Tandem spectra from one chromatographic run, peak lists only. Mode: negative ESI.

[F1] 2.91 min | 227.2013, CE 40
mz  I(rel)
227.202  100
57.033  10
53.914  6
51.018  6

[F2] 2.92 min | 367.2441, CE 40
mz  I(rel)
301.793  100
104.450  55
78.717  54
128.749  46
72.399  46
113.601  44
110.507  43
61.826  41
76.161  40

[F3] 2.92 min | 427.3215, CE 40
mz  I(rel)
427.322  100
301.788  11
59.013  5
119.030  4
351.803  4
81.988  4

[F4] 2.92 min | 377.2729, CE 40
mz  I(rel)
301.791  100
130.946  39
102.050  38
147.150  36
366.874  35

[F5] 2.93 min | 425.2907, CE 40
mz  I(rel)
301.787  100
244.974  56
239.844  47
76.091  45

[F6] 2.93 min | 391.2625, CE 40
mz  I(rel)
59.013  100

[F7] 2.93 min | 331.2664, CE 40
mz  I(rel)
331.267  100
313.257  12
295.247  11
86.019  7
219.001  6
84.928  5
237.139  5
190.883  5
126.946  5
179.120  5

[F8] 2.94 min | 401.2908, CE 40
mz  I(rel)
301.778  100
210.159  80
57.072  74
117.893  59

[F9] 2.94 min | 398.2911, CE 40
mz  I(rel)
301.805  100
301.775  62
306.814  58
106.123  51

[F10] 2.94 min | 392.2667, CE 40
mz  I(rel)
59.013  100
301.792  8
60.016  7
351.345  4
156.144  4
96.923  4

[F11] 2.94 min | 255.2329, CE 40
mz  I(rel)
255.233  100
154.946  1

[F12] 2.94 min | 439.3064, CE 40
mz  I(rel)
59.013  100
301.799  11
320.078  6
50.906  6
153.912  6
125.858  6

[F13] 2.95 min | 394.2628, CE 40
mz  I(rel)
61.987  100
301.801  34
357.205  15
59.013  14
215.758  13
65.092  11
74.045  11

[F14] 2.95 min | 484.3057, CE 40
mz  I(rel)
312.291  100
145.026  15
301.784  15
189.018  15
461.098  13
199.194  12
89.985  11

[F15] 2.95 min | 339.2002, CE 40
mz  I(rel)
339.200  100
183.011  41
301.795  14
300.945  5
232.264  5
65.993  5

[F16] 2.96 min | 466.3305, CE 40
mz  I(rel)
466.330  100
78.958  91
140.011  27
405.278  17
59.013  10
301.795  8
61.987  5
245.066  3
209.198  3
62.001  2

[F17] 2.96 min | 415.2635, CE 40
mz  I(rel)
59.013  100

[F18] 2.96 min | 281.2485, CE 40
mz  I(rel)
281.249  100
281.320  1
281.306  1

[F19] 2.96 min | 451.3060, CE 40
mz  I(rel)
301.787  100
216.226  54
86.019  47
225.739  47
63.915  45
327.327  44
364.434  44
203.769  44
65.046  43
213.864  41

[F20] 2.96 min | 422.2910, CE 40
mz  I(rel)
301.792  100
203.531  59
74.339  54
252.952  54
59.459  53
78.468  51
78.268  50
171.164  50
210.530  45
51.768  44

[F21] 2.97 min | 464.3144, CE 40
mz  I(rel)
464.314  100
78.958  86
59.013  25
301.770  24
301.809  22
196.037  19
140.011  18
112.956  13
260.208  12
133.081  10

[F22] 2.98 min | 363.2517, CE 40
mz  I(rel)
281.249  100
363.251  26
59.013  18
301.805  6
280.894  2

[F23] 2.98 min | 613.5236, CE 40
mz  I(rel)
281.249  100
301.792  8
192.022  5
392.171  5
268.883  5
73.004  4
78.077  4

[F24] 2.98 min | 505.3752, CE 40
mz  I(rel)
59.013  100
301.788  19
423.261  15
319.671  12
374.452  12
61.969  12
220.056  11
230.853  10
73.970  10

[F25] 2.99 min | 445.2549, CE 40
mz  I(rel)
281.248  100
363.252  65
59.013  42
141.016  23
301.771  11
301.807  10
434.797  10
404.310  9
152.844  9
83.110  9

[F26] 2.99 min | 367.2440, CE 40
mz  I(rel)
61.987  100
301.802  57
244.175  34

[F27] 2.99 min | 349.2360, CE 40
mz  I(rel)
281.248  100
349.236  38
301.779  9
127.058  5
323.310  5
333.373  4

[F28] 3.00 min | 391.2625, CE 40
mz  I(rel)
59.013  100
331.266  3

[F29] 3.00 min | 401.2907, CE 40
mz  I(rel)
301.784  100
215.897  51
95.911  46
207.156  45
135.885  44
85.925  41

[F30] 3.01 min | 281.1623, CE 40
mz  I(rel)
281.249  100
281.324  1

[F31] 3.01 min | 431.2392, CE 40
mz  I(rel)
281.249  100
349.235  67
127.000  44
363.249  38
59.013  35
393.029  17
296.806  16
199.097  14

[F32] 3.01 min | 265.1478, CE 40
mz  I(rel)
96.959  100
265.148  77
77.630  2
112.253  2
136.589  2
123.365  2
123.609  2

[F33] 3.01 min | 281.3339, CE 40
mz  I(rel)
281.249  100
281.175  1
281.341  1

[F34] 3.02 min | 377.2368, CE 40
mz  I(rel)
281.249  100
301.778  9
300.954  7
103.370  6

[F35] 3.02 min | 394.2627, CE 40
mz  I(rel)
61.987  100
301.793  22
59.013  10
332.709  7
79.053  5

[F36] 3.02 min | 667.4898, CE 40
mz  I(rel)
281.249  100
363.252  43
585.486  37
301.803  21
281.279  10
59.013  8
98.137  6
114.874  6

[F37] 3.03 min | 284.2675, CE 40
mz  I(rel)
284.266  100
138.720  2
186.183  2
245.207  2
83.385  2
98.778  2
109.555  2

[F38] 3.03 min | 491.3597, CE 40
mz  I(rel)
281.249  100
301.784  91
178.089  72
93.908  65

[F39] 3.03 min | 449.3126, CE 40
mz  I(rel)
301.791  100
61.987  73
146.878  47
171.200  41
119.981  40

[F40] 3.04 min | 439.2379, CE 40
mz  I(rel)
439.235  100
59.013  75
301.801  33
281.247  28
102.059  13

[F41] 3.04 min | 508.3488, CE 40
mz  I(rel)
61.987  100
321.874  33
281.193  32
65.019  29
76.001  29
53.925  26

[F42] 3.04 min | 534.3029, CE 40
mz  I(rel)
312.291  100
135.980  6
403.657  5
88.919  5

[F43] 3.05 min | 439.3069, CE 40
mz  I(rel)
59.013  100
281.250  27
301.803  26
55.074  17
202.131  17
161.056  16
182.129  15
272.228  15
267.179  15

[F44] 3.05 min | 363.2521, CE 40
mz  I(rel)
281.249  100
363.252  24
59.012  18
301.795  7
251.106  2

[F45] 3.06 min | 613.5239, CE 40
mz  I(rel)
281.248  100
301.810  6
301.774  6
486.836  3
291.127  3
71.944  3

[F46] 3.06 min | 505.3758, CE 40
mz  I(rel)
59.012  100
301.796  15
401.066  9
178.026  9
141.159  8

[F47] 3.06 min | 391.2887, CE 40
mz  I(rel)
59.013  100
331.270  2

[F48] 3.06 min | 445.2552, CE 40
mz  I(rel)
281.248  100
363.251  80
59.013  72
301.800  54
215.973  19
304.240  19
301.314  18
265.271  16
109.985  16

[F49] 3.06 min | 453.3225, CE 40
mz  I(rel)
59.013  100
301.783  13
228.553  9
54.801  9
79.164  7
206.950  7
61.381  7
73.509  6

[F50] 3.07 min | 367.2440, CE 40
mz  I(rel)
301.779  100
69.936  87
61.987  84
163.963  66
238.992  64
163.947  62

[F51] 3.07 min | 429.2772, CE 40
mz  I(rel)
301.782  100
256.076  73
256.041  68
254.736  67

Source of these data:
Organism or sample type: Homo sapiens; Rickettsia parkeri
MS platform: Thermo Q Exactive HF hybrid Orbitrap
Time: 4 days
Material: A549 cells
Strain: A549
Treatment: Rickettsia parkeri infection
Data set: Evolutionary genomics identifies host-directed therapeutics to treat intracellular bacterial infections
